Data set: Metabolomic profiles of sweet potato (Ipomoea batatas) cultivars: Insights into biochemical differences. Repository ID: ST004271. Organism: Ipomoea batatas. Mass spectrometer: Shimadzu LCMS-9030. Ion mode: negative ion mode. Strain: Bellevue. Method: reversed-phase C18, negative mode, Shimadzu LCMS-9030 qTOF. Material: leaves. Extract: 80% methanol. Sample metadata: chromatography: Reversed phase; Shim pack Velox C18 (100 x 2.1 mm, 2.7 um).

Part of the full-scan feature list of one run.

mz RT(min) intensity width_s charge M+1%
931.2702 4.56 1.3e3 7 - -
363.1946 4.56 9.0e2 6 - -
424.4391 4.57 9.4e2 6 - -
631.3349 4.57 8.2e2 7 - -
487.3794 4.57 1.8e3 3 - -
342.9639 4.57 1.4e3 2 - -
493.0279 4.57 9.2e2 7 - -
424.2926 4.57 9.0e2 6 3 63
424.3688 4.57 8.1e2 6 - -
513.0100 4.57 2.1e3 8 1 29
423.6570 4.57 1.3e3 3 - -
424.5125 4.57 9.3e2 6 - -
424.2658 4.58 8.8e2 5 - -
344.0863 4.58 8.4e2 6 - -
609.2584 4.58 8.3e2 5 - -
424.1676 4.58 2.0e3 6 - -
480.9990 4.58 1.8e3 9 - -
327.9803 4.58 1.4e3 1 - -
424.1876 4.59 1.2e3 1 - -
241.0492 4.59 1.0e3 5 - -
423.5947 4.59 8.1e2 3 - -
508.0174 4.59 1.1e3 8 - -
423.4681 4.59 8.6e2 2 - -
315.1280 4.60 1.6e3 6 - -
423.2659 4.60 1.4e3 1 - -
424.1333 4.60 1.2e3 2 - -
587.3089 4.60 8.5e2 15 - -
343.0012 4.60 3.0e3 1 - -
424.1594 4.62 1.1e3 3 - -
517.3023 4.62 8.4e2 6 - -
423.2537 4.62 1.4e3 2 - -
647.4126 4.62 1.0e3 2 - -
769.3524 4.62 9.1e2 4 - -
678.2475 4.62 1.2e3 5 - -
609.1479 4.62 9.1e2 14 - -
435.2164 4.63 2.7e3 13 1 24
705.2418 4.63 1.3e3 6 - -
465.1893 4.63 1.3e3 6 - -
635.3666 4.63 1.1e3 5 - -
519.3192 4.63 9.5e2 13 - -
661.2504 4.63 9.0e2 10 - -
319.1225 4.63 8.6e2 6 - -
577.2691 4.63 1.6e3 6 - -
687.2342 4.63 9.0e2 2 - -
677.2479 4.63 2.0e3 5 - -
647.4337 4.63 9.3e2 3 - -
901.3453 4.63 8.2e2 3 - -
281.1374 4.64 3.1e3 6 1 17
598.2817 4.64 1.3e3 5 - -
722.2661 4.64 1.1e3 5 - -
719.2591 4.64 2.9e3 5 - -
665.1542 4.64 1.4e3 6 1 41
711.2402 4.65 1.4e3 5 - -
887.4110 4.65 1.3e3 5 - -
900.3431 4.65 1.3e3 3 - -
770.2593 4.65 2.3e3 5 1 67
645.1737 4.65 1.4e3 7 - -
712.2367 4.65 1.2e3 5 - -
673.2544 4.65 8.6e2 4 - -
183.1390 4.65 1.1e3 5 - -
195.1392 4.66 1.0e3 7 - -
537.2842 4.66 9.1e2 5 - -
644.1751 4.66 3.2e3 7 - -
710.2377 4.66 1.9e3 5 - -
531.3186 4.66 1.4e3 6 - -
890.4204 4.66 1.3e3 4 - -
693.3513 4.67 1.9e3 6 1 39
349.1251 4.67 8.4e2 5 - -
745.2497 4.67 8.2e2 11 - -
839.0587 4.67 1.2e3 4 1 45
465.1914 4.68 8.5e2 5 - -
478.0083 4.68 8.1e2 8 - -
605.2891 4.68 1.4e3 13 - -
713.3622 4.68 1.2e3 6 - -
753.3563 4.68 1.0e3 9 - -
313.0724 4.68 2.7e3 8 1 24
809.0488 4.68 1.8e3 6 - -
393.6529 4.69 1.2e3 1 - -
423.1803 4.69 9.3e2 3 - -
298.0489 4.69 8.1e2 7 - -
482.9992 4.69 1.8e3 9 1 27
810.0518 4.69 9.4e2 5 - -
625.2582 4.69 8.5e2 2 - -
394.1440 4.70 9.2e2 3 - -
645.2566 4.70 3.0e3 7 1 41
423.1586 4.70 1.4e3 1 - -
450.9881 4.70 1.4e3 7 - -
559.2569 4.71 1.7e3 6 - -
757.3879 4.71 9.5e2 5 - -
957.2518 4.72 1.7e3 4 1 57
601.2676 4.72 1.7e3 7 - -
909.1591 4.72 9.9e2 6 - -
661.1913 4.72 8.6e2 3 - -
462.0205 4.73 1.1e3 8 - -
565.2213 4.73 2.2e3 5 - -
587.2118 4.74 1.1e3 6 - -
393.1311 4.74 1.1e3 4 - -
329.2337 4.74 1.6e3 8 - -
589.3241 4.74 1.8e3 7 - -
585.1966 4.74 1.5e3 7 - -
